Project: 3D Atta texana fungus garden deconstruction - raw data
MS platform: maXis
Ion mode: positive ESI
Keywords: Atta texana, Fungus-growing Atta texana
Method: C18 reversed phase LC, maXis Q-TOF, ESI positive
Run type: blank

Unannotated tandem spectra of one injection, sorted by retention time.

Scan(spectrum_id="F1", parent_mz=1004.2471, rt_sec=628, x=[167.055, 223.062, 239.098, 285.012, 299.062, 300.064, 301.061, 355.070, 356.073, 357.068, 358.069, 359.028, 360.026, 361.031, 371.101, 372.102, 373.098, 374.090, 429.087, 430.088, 431.090, 1004.245], ab=[26, 18, 16, 19, 50, 25, 29, 100, 50, 83, 22, 46, 33, 32, 31, 31, 31, 16, 24, 19, 18, 67])

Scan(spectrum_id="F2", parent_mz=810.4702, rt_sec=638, x=[294.906, 296.907, 312.913, 330.929, 336.955, 350.968, 354.962, 368.980, 369.980, 370.972, 379.000, 393.013, 394.017, 397.000, 398.002, 411.027, 412.025, 421.041, 435.053, 439.044, 440.057, 453.069], ab=[100, 19, 22, 7, 37, 16, 25, 32, 16, 8, 32, 23, 9, 18, 7, 34, 9, 14, 13, 11, 14, 26])

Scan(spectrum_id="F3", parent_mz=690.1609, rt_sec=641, x=[167.054, 225.042, 226.040, 227.040, 239.094, 240.095, 241.091, 301.057, 355.066, 356.069, 357.065, 358.065, 359.027, 360.027, 361.025, 362.025, 363.023, 430.087, 431.085, 432.084, 433.082, 690.154], ab=[38, 41, 17, 33, 61, 39, 40, 26, 21, 30, 43, 28, 54, 61, 100, 58, 30, 18, 39, 34, 20, 91])

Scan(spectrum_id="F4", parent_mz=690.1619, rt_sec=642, x=[167.056, 168.055, 225.045, 226.043, 227.040, 239.094, 240.096, 241.093, 299.062, 301.059, 355.070, 356.072, 357.068, 358.072, 359.028, 360.028, 361.026, 362.025, 363.024, 431.085, 432.085, 690.156], ab=[47, 20, 48, 28, 26, 64, 33, 36, 21, 24, 23, 29, 40, 28, 49, 54, 100, 58, 22, 38, 33, 85])

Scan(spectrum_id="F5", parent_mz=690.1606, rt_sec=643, x=[167.054, 225.043, 226.044, 227.040, 239.095, 240.096, 241.093, 300.062, 301.061, 355.068, 356.070, 357.067, 358.069, 359.029, 360.028, 361.026, 362.027, 363.028, 431.087, 432.084, 433.086, 690.163], ab=[40, 44, 20, 34, 50, 43, 39, 20, 24, 22, 33, 45, 25, 50, 60, 100, 56, 25, 42, 28, 21, 87])

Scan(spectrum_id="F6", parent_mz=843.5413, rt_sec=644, x=[293.100, 491.204, 503.243, 504.248, 521.257, 522.245, 564.236, 565.245, 566.249, 567.257, 843.537], ab=[2, 3, 46, 23, 13, 3, 6, 100, 47, 7, 5])

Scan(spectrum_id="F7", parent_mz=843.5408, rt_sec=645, x=[173.074, 177.085, 185.130, 299.070, 332.203, 356.073, 416.381, 430.109, 502.461, 503.242, 504.254, 504.431, 505.265, 521.250, 522.248, 522.278, 564.237, 564.480, 565.247, 566.247, 567.261, 843.542], ab=[2, 3, 3, 3, 3, 3, 3, 3, 2, 48, 14, 3, 7, 10, 5, 4, 7, 4, 100, 38, 9, 8])

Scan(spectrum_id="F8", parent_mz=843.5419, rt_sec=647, x=[145.965, 187.154, 190.892, 233.174, 283.156, 367.118, 458.330, 491.221, 492.221, 502.253, 503.240, 504.247, 516.184, 521.250, 522.276, 523.254, 564.221, 564.266, 565.238, 566.248, 567.247, 843.536], ab=[3, 3, 3, 3, 4, 3, 3, 3, 3, 3, 38, 14, 3, 13, 3, 6, 3, 6, 100, 33, 7, 8])

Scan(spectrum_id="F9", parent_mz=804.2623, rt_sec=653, x=[181.072, 237.079, 238.080, 239.077, 311.098], ab=[2, 100, 18, 11, 8])

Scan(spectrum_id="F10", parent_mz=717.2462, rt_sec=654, x=[225.046, 237.079, 238.081, 239.076, 299.056, 311.098], ab=[2, 100, 25, 17, 2, 3])

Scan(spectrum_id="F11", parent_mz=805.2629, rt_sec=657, x=[163.063, 181.078, 223.062, 233.114, 237.080, 238.081, 239.078, 240.079, 256.093, 270.090, 299.058, 311.099, 312.099, 344.973], ab=[2, 2, 4, 3, 100, 15, 13, 3, 2, 3, 5, 6, 3, 2])

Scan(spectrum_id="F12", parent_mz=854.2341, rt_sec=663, x=[223.067, 225.045, 285.015, 286.011, 299.066, 300.060, 301.057, 355.070, 356.066, 357.073, 358.083, 359.026, 359.063, 360.027, 361.028, 362.026, 371.098, 372.109, 373.098, 375.080, 431.089, 854.242], ab=[20, 31, 26, 24, 58, 22, 33, 60, 74, 100, 19, 50, 26, 30, 50, 20, 31, 21, 32, 21, 29, 22])

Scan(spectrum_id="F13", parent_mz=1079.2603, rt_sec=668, x=[223.064, 299.062, 300.066, 301.060, 355.069, 356.072, 357.065, 358.068, 359.031, 360.025, 361.024, 371.102, 372.104, 373.095, 374.101, 375.089, 431.087, 432.083, 446.118, 447.115, 1077.263, 1079.263], ab=[29, 47, 26, 29, 100, 85, 83, 43, 40, 23, 37, 62, 54, 49, 26, 22, 33, 19, 20, 32, 83, 91])

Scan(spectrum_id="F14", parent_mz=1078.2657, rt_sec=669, x=[223.062, 239.095, 285.009, 299.062, 300.060, 301.060, 355.069, 356.069, 357.068, 358.065, 359.027, 360.024, 361.026, 371.103, 372.099, 373.090, 429.084, 430.085, 431.083, 445.119, 447.114, 1078.265], ab=[23, 15, 15, 46, 27, 19, 100, 55, 60, 23, 40, 27, 28, 47, 41, 31, 35, 30, 25, 15, 16, 28])

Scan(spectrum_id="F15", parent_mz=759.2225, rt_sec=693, x=[167.057, 168.055, 221.084, 225.039, 239.099, 240.098, 281.051, 299.060, 300.063, 301.061, 341.016, 355.070, 359.029, 360.030, 361.031, 415.039, 416.030, 429.087, 431.090, 503.103, 504.108, 506.102], ab=[39, 19, 10, 27, 39, 10, 20, 100, 24, 11, 16, 13, 55, 22, 11, 26, 12, 22, 11, 20, 13, 11])

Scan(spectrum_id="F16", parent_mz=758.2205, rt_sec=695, x=[149.045, 167.055, 221.083, 225.044, 239.094, 240.094, 281.050, 299.061, 300.062, 301.060, 341.016, 344.975, 355.070, 356.070, 359.028, 360.030, 361.025, 415.036, 416.036, 429.088, 430.089, 503.104], ab=[10, 41, 8, 29, 42, 8, 13, 100, 25, 13, 8, 12, 23, 9, 52, 19, 10, 28, 10, 19, 8, 10])

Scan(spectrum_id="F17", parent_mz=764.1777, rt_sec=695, x=[167.055, 168.056, 169.052, 225.042, 227.041, 239.095, 240.093, 241.092, 299.061, 300.061, 301.060, 302.058, 355.069, 357.067, 359.030, 360.028, 361.026, 362.023, 417.033, 418.032, 431.088, 764.174], ab=[64, 27, 22, 48, 22, 54, 35, 34, 98, 78, 100, 28, 20, 33, 55, 30, 66, 22, 34, 20, 20, 46])

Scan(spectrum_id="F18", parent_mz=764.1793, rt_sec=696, x=[167.054, 168.055, 225.042, 239.094, 240.095, 241.091, 299.060, 300.062, 301.059, 302.061, 346.973, 355.067, 356.067, 357.067, 359.027, 360.028, 361.024, 362.025, 417.033, 431.085, 505.105, 764.175], ab=[64, 20, 33, 51, 30, 31, 96, 58, 100, 27, 18, 19, 18, 33, 41, 42, 52, 23, 29, 25, 20, 65])

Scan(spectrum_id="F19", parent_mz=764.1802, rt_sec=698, x=[167.055, 168.055, 225.044, 227.039, 239.095, 240.096, 241.093, 299.062, 300.062, 301.059, 302.060, 355.070, 357.070, 359.028, 360.031, 361.027, 362.025, 417.037, 418.036, 431.089, 505.107, 764.178], ab=[71, 26, 30, 23, 64, 35, 40, 98, 71, 100, 30, 25, 22, 45, 35, 72, 24, 35, 22, 21, 20, 73])

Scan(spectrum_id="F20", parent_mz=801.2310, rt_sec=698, x=[149.044, 167.055, 225.044, 239.096, 281.050, 299.061, 300.060, 301.061, 341.017, 344.969, 345.973, 355.071, 356.070, 359.027, 360.028, 361.030, 415.037, 416.033, 417.032, 429.092, 430.085, 503.106], ab=[7, 54, 16, 43, 15, 100, 19, 15, 10, 12, 7, 24, 11, 57, 28, 11, 27, 15, 12, 19, 9, 10])

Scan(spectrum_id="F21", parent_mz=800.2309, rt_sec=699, x=[167.057, 225.042, 226.043, 239.093, 240.092, 281.051, 282.053, 285.010, 299.061, 300.063, 301.057, 341.017, 344.977, 355.071, 359.027, 360.026, 415.035, 416.033, 417.037, 429.085, 430.084, 503.106], ab=[28, 13, 8, 29, 6, 16, 6, 8, 100, 26, 14, 10, 15, 21, 42, 10, 21, 13, 6, 14, 6, 14])

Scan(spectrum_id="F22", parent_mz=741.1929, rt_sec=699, x=[167.055, 225.046, 226.041, 239.094, 240.096, 241.104, 281.048, 299.062, 300.061, 301.059, 341.016, 342.988, 344.971, 345.977, 355.069, 359.025, 360.025, 361.019, 373.075, 415.038, 416.062, 417.026], ab=[38, 35, 11, 41, 10, 14, 22, 100, 32, 16, 13, 14, 22, 15, 44, 68, 15, 19, 10, 23, 12, 11])

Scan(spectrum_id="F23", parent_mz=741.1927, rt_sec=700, x=[167.055, 221.083, 225.042, 233.158, 239.095, 240.097, 281.052, 285.014, 299.060, 300.063, 301.067, 341.013, 344.973, 355.067, 359.029, 360.024, 361.033, 375.073, 415.038, 416.034, 417.026, 429.084], ab=[58, 7, 34, 7, 40, 28, 13, 12, 100, 27, 11, 11, 30, 9, 41, 34, 11, 8, 28, 8, 11, 10])

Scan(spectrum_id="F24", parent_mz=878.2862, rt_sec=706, x=[181.072, 223.062, 237.080, 238.080, 239.078, 299.070, 311.095, 313.099], ab=[3, 3, 100, 22, 11, 2, 5, 2])

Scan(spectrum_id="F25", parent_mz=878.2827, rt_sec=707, x=[181.070, 237.079, 238.079, 239.076, 311.098, 355.072], ab=[4, 100, 18, 12, 8, 2])

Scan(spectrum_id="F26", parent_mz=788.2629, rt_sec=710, x=[225.043, 237.079, 238.080, 239.076, 311.096, 312.101], ab=[4, 100, 16, 10, 5, 2])

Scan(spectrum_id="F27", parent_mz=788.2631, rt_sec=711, x=[223.063, 225.040, 237.079, 238.080, 239.078, 311.096, 313.108], ab=[2, 3, 100, 31, 11, 6, 2])

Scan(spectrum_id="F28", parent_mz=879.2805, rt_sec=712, x=[181.072, 223.062, 237.078, 238.082, 239.077, 311.100, 312.100, 355.064, 359.034], ab=[7, 3, 100, 20, 13, 3, 5, 2, 2])

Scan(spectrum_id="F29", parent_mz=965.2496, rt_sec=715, x=[167.055, 225.044, 239.094, 240.101, 281.053, 285.010, 286.010, 299.061, 300.063, 301.057, 355.071, 356.072, 357.067, 359.028, 360.037, 361.019, 371.126, 416.039, 417.042, 429.083, 430.083, 431.075], ab=[56, 77, 62, 13, 14, 14, 12, 99, 63, 22, 82, 27, 21, 100, 23, 18, 18, 14, 14, 29, 17, 15])

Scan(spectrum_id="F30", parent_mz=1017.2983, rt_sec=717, x=[167.055, 223.062, 237.078, 238.081, 239.079, 285.010, 299.062, 300.061, 301.061, 355.069, 356.071, 357.067, 358.068, 359.027, 360.030, 361.027, 371.101, 372.100, 373.087, 429.088, 430.087, 431.090], ab=[15, 20, 89, 22, 16, 22, 43, 22, 21, 100, 49, 45, 16, 42, 26, 15, 31, 22, 21, 28, 21, 21])

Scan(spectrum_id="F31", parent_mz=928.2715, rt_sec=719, x=[167.055, 223.061, 224.063, 225.060, 285.008, 287.010, 299.061, 300.060, 301.060, 355.069, 356.068, 357.067, 358.066, 359.026, 360.027, 361.024, 371.098, 372.097, 373.091, 429.091, 430.081, 431.083], ab=[21, 22, 13, 13, 26, 24, 52, 25, 40, 78, 87, 100, 28, 35, 28, 38, 30, 28, 38, 14, 18, 28])

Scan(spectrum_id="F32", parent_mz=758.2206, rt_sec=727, x=[149.050, 167.057, 225.046, 239.097, 240.091, 281.050, 285.005, 299.063, 300.062, 301.055, 341.018, 344.976, 355.072, 356.071, 359.032, 360.026, 361.017, 415.044, 416.037, 429.084, 430.085, 505.105], ab=[15, 33, 28, 37, 6, 15, 6, 100, 23, 10, 6, 15, 17, 11, 34, 20, 12, 26, 9, 18, 7, 8])

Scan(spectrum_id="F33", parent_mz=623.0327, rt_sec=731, x=[99.994, 247.933, 268.923, 287.947, 289.946, 291.940, 309.950, 331.958, 351.956, 393.972, 413.975, 415.969, 416.957, 455.984, 456.993, 457.981, 475.991, 477.988, 540.007, 541.012, 558.016, 623.031], ab=[6, 7, 7, 7, 9, 6, 7, 13, 7, 29, 13, 22, 9, 18, 7, 8, 29, 30, 99, 12, 31, 100])

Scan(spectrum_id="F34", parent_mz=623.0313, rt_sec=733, x=[269.936, 289.939, 291.939, 331.952, 351.966, 393.969, 395.975, 413.979, 414.967, 415.964, 416.967, 455.986, 457.988, 475.991, 477.987, 478.990, 540.007, 541.011, 558.017, 559.008, 560.019, 623.029], ab=[5, 7, 5, 18, 7, 27, 8, 19, 5, 17, 6, 23, 7, 24, 48, 5, 83, 16, 39, 5, 5, 100])

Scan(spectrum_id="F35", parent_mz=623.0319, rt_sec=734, x=[125.991, 158.962, 216.924, 226.950, 245.939, 248.985, 287.948, 289.947, 290.937, 329.958, 331.949, 393.971, 413.978, 415.967, 456.001, 456.995, 475.999, 477.994, 540.012, 541.024, 558.026, 623.040], ab=[9, 11, 9, 8, 9, 8, 8, 13, 8, 8, 11, 40, 31, 14, 10, 9, 31, 39, 100, 15, 27, 92])

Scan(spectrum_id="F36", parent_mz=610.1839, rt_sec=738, x=[167.055, 221.083, 239.093, 240.100, 241.092, 266.999, 281.051, 285.010, 286.011, 299.061, 300.066, 301.058, 303.018, 344.979, 355.071, 356.071, 357.065, 373.078, 415.039, 418.994, 419.993, 490.056], ab=[32, 13, 79, 11, 7, 7, 13, 54, 10, 69, 11, 8, 17, 16, 100, 34, 21, 7, 11, 22, 10, 7])

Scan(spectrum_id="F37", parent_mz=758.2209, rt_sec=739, x=[149.047, 167.056, 225.043, 239.095, 240.097, 281.051, 285.009, 299.061, 300.064, 301.060, 344.975, 355.070, 356.072, 359.029, 360.030, 361.030, 415.037, 416.040, 417.035, 429.089, 430.089, 503.110], ab=[8, 41, 27, 41, 10, 13, 11, 100, 23, 12, 10, 31, 8, 60, 20, 11, 26, 9, 7, 24, 7, 13])

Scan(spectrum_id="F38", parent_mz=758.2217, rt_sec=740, x=[149.046, 167.056, 225.042, 239.095, 240.097, 281.052, 285.009, 299.060, 300.064, 301.058, 341.018, 344.979, 355.070, 356.072, 359.029, 360.028, 361.027, 415.034, 416.034, 417.037, 429.086, 503.106], ab=[12, 42, 25, 48, 11, 16, 9, 100, 25, 15, 10, 10, 33, 10, 59, 20, 10, 27, 8, 8, 17, 14])

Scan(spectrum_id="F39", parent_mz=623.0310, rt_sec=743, x=[248.983, 269.937, 289.943, 311.948, 329.958, 331.953, 349.969, 351.961, 354.937, 393.970, 411.978, 413.973, 415.970, 455.986, 457.981, 475.993, 477.991, 540.004, 541.006, 558.013, 559.020, 623.032], ab=[4, 5, 11, 5, 4, 11, 5, 11, 5, 20, 4, 15, 13, 26, 6, 22, 40, 100, 12, 32, 4, 92])

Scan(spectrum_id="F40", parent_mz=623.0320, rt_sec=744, x=[269.933, 274.932, 287.945, 289.940, 291.937, 309.951, 331.954, 351.961, 353.961, 393.971, 395.967, 413.978, 415.974, 455.988, 457.985, 475.995, 477.988, 478.989, 540.006, 541.006, 558.018, 623.030], ab=[4, 4, 6, 7, 5, 4, 11, 11, 5, 20, 5, 10, 14, 19, 6, 20, 44, 4, 98, 11, 31, 100])

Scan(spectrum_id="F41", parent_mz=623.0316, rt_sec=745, x=[125.992, 274.934, 289.942, 291.939, 331.953, 333.947, 351.959, 353.960, 373.962, 393.970, 395.966, 413.974, 415.969, 455.988, 457.983, 475.994, 477.989, 478.992, 540.006, 541.008, 558.015, 623.031], ab=[5, 5, 6, 6, 14, 6, 10, 5, 4, 22, 5, 18, 15, 20, 6, 26, 43, 4, 99, 11, 36, 100])

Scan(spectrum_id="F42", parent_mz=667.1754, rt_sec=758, x=[149.044, 167.056, 225.043, 226.044, 239.094, 285.008, 286.010, 299.066, 300.066, 341.020, 355.071, 356.067, 359.026, 360.027, 361.035, 429.087, 477.992, 540.009, 558.021, 622.030, 623.032, 624.038], ab=[3, 11, 8, 3, 9, 6, 2, 3, 2, 4, 5, 2, 23, 5, 3, 3, 4, 6, 3, 100, 11, 2])

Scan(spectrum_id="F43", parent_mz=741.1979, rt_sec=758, x=[149.042, 167.056, 168.060, 225.043, 227.028, 239.094, 281.048, 285.009, 299.062, 300.062, 301.061, 341.018, 343.999, 344.978, 355.069, 356.064, 359.027, 360.027, 361.031, 415.038, 416.032, 430.081], ab=[5, 31, 5, 20, 5, 24, 10, 6, 100, 23, 13, 5, 6, 14, 21, 7, 49, 10, 8, 18, 6, 5])

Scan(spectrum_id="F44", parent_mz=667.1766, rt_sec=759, x=[167.055, 225.041, 239.093, 240.096, 285.008, 299.062, 300.060, 303.022, 341.017, 342.997, 355.068, 359.026, 360.025, 361.026, 429.090, 475.995, 540.002, 558.015, 622.028, 623.036, 624.032], ab=[8, 10, 10, 2, 6, 4, 2, 2, 5, 3, 9, 34, 8, 5, 4, 2, 5, 4, 100, 14, 5])

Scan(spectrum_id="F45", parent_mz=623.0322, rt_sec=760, x=[125.990, 287.948, 289.942, 311.946, 329.959, 331.953, 333.949, 351.960, 393.969, 395.965, 413.976, 415.971, 455.986, 457.981, 475.992, 477.989, 478.992, 540.005, 541.007, 558.016, 559.022, 623.034], ab=[4, 5, 5, 4, 4, 12, 4, 8, 21, 4, 11, 10, 16, 6, 20, 36, 5, 96, 11, 31, 6, 100])

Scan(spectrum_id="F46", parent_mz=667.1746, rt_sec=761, x=[167.055, 225.039, 239.094, 285.010, 299.062, 341.017, 355.074, 356.072, 359.026, 360.032, 361.025, 418.992, 429.089, 430.090, 477.986, 539.998, 558.026, 622.028, 623.025], ab=[14, 9, 14, 5, 6, 5, 5, 3, 29, 8, 2, 3, 6, 4, 4, 8, 3, 100, 14])

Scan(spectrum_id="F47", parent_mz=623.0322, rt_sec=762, x=[287.949, 289.944, 290.926, 329.958, 331.954, 333.950, 351.960, 353.959, 373.963, 393.971, 413.975, 415.971, 455.986, 457.984, 475.994, 477.990, 540.006, 541.011, 558.017, 623.031], ab=[5, 8, 4, 4, 11, 4, 8, 5, 4, 21, 10, 12, 19, 5, 20, 37, 96, 11, 32, 100])

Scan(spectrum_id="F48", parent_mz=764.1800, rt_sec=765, x=[167.056, 168.056, 169.052, 225.039, 227.040, 239.095, 240.099, 241.093, 285.053, 287.009, 299.062, 300.063, 301.059, 359.028, 360.028, 361.030, 362.030, 417.029, 602.025, 677.962, 695.970, 764.179], ab=[39, 37, 31, 32, 33, 82, 40, 52, 22, 23, 100, 51, 86, 46, 39, 49, 24, 50, 23, 40, 40, 98])

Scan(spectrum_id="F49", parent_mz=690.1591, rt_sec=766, x=[167.056, 221.083, 225.048, 227.043, 239.098, 240.092, 241.094, 287.004, 301.056, 343.020, 356.068, 358.069, 359.026, 360.025, 361.028, 362.033, 363.027, 431.089, 540.000, 602.028, 622.031, 690.154], ab=[21, 17, 38, 24, 51, 18, 21, 23, 27, 30, 18, 24, 32, 38, 57, 39, 23, 22, 40, 53, 29, 100])

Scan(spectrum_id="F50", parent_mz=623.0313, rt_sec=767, x=[125.991, 269.936, 287.947, 289.945, 290.928, 331.954, 351.960, 353.958, 373.965, 393.971, 395.964, 413.976, 415.973, 455.988, 457.982, 475.993, 477.988, 478.989, 540.006, 541.009, 558.016, 623.031], ab=[4, 5, 4, 6, 5, 13, 9, 5, 5, 24, 5, 14, 17, 20, 8, 26, 41, 5, 96, 14, 36, 100])

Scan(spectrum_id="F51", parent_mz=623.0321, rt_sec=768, x=[125.992, 287.947, 289.944, 290.929, 329.957, 331.955, 351.961, 353.956, 373.968, 393.972, 395.966, 411.980, 413.978, 415.974, 455.988, 457.984, 475.995, 477.991, 540.007, 541.009, 558.017, 623.034], ab=[5, 5, 6, 5, 4, 13, 11, 6, 4, 24, 4, 4, 15, 16, 20, 7, 24, 41, 100, 10, 34, 96])

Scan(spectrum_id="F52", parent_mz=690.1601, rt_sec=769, x=[167.056, 225.043, 226.046, 227.040, 239.093, 240.098, 241.091, 287.004, 288.998, 299.062, 357.065, 358.068, 360.027, 361.026, 362.026, 363.018, 420.994, 432.090, 433.079, 540.013, 602.024, 690.151], ab=[25, 23, 21, 20, 26, 29, 38, 16, 15, 22, 28, 25, 37, 65, 37, 18, 15, 15, 36, 36, 46, 100])

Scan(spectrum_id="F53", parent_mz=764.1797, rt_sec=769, x=[167.058, 225.039, 227.038, 239.092, 240.095, 241.091, 299.058, 300.064, 301.058, 302.056, 356.070, 359.022, 360.028, 361.023, 362.027, 417.029, 602.020, 677.959, 695.978, 721.939, 739.964, 764.177], ab=[21, 24, 19, 53, 18, 30, 100, 48, 59, 33, 19, 26, 28, 31, 21, 17, 34, 34, 48, 27, 22, 55])

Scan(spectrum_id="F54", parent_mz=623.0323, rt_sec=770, x=[125.991, 269.936, 287.947, 289.945, 290.928, 291.939, 331.954, 351.961, 353.959, 373.965, 393.971, 395.968, 413.977, 415.973, 455.988, 457.985, 475.994, 477.991, 540.006, 541.005, 558.017, 623.031], ab=[4, 5, 4, 7, 5, 5, 12, 10, 5, 4, 23, 4, 15, 13, 18, 6, 22, 39, 100, 11, 30, 90])

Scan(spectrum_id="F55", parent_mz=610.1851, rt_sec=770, x=[149.044, 167.055, 214.921, 221.084, 239.095, 240.098, 266.999, 281.050, 285.011, 286.014, 299.061, 301.058, 303.018, 304.024, 355.069, 356.067, 357.072, 373.079, 374.085, 418.996, 420.983, 436.762], ab=[10, 23, 9, 15, 80, 10, 17, 17, 47, 15, 59, 13, 18, 10, 100, 33, 24, 16, 10, 28, 10, 12])

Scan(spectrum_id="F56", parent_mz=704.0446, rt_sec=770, x=[186.892, 204.979, 226.040, 227.855, 259.162, 279.097, 345.001, 436.846, 454.682, 475.720, 492.842, 536.631, 597.640, 602.021, 609.323, 614.600, 622.031, 644.010, 645.013, 646.015, 663.942, 679.983], ab=[6, 6, 7, 8, 7, 6, 8, 8, 7, 6, 6, 6, 7, 6, 6, 7, 14, 100, 6, 7, 7, 10])

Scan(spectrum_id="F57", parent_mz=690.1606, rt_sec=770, x=[167.054, 225.044, 226.047, 227.037, 239.092, 241.093, 242.097, 287.003, 299.061, 300.064, 301.064, 357.063, 359.032, 360.028, 361.026, 362.024, 431.090, 432.084, 477.992, 540.008, 602.025, 690.160], ab=[41, 26, 18, 29, 51, 25, 19, 21, 20, 18, 33, 32, 21, 46, 85, 51, 19, 22, 25, 60, 100, 89])

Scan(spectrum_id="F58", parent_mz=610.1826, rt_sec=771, x=[167.057, 168.051, 225.040, 239.093, 240.092, 241.087, 267.002, 268.981, 281.048, 285.007, 286.007, 299.057, 300.056, 303.012, 344.972, 355.068, 356.066, 357.071, 359.027, 400.984, 416.041, 418.993], ab=[52, 12, 12, 100, 26, 15, 14, 24, 10, 44, 11, 44, 16, 26, 12, 81, 35, 23, 12, 11, 15, 13])

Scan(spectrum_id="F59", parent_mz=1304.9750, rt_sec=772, x=[192.916, 253.053, 273.013, 282.887, 356.992, 622.029, 683.962, 685.947, 701.962, 702.975, 703.959, 704.981, 711.949, 724.984, 726.960, 966.340, 1020.572, 1033.622, 1114.576, 1118.631, 1153.311, 1304.976], ab=[7, 6, 7, 7, 8, 28, 22, 6, 100, 18, 45, 6, 17, 6, 7, 8, 6, 7, 6, 8, 8, 36])

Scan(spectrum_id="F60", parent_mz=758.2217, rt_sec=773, x=[149.045, 167.055, 225.044, 239.095, 240.093, 281.051, 285.010, 299.061, 300.062, 301.059, 344.979, 355.070, 356.072, 359.027, 360.028, 361.025, 415.039, 416.037, 417.035, 429.087, 430.092, 503.106], ab=[11, 46, 23, 41, 6, 17, 9, 100, 27, 14, 11, 29, 10, 54, 12, 8, 25, 11, 7, 14, 7, 11])
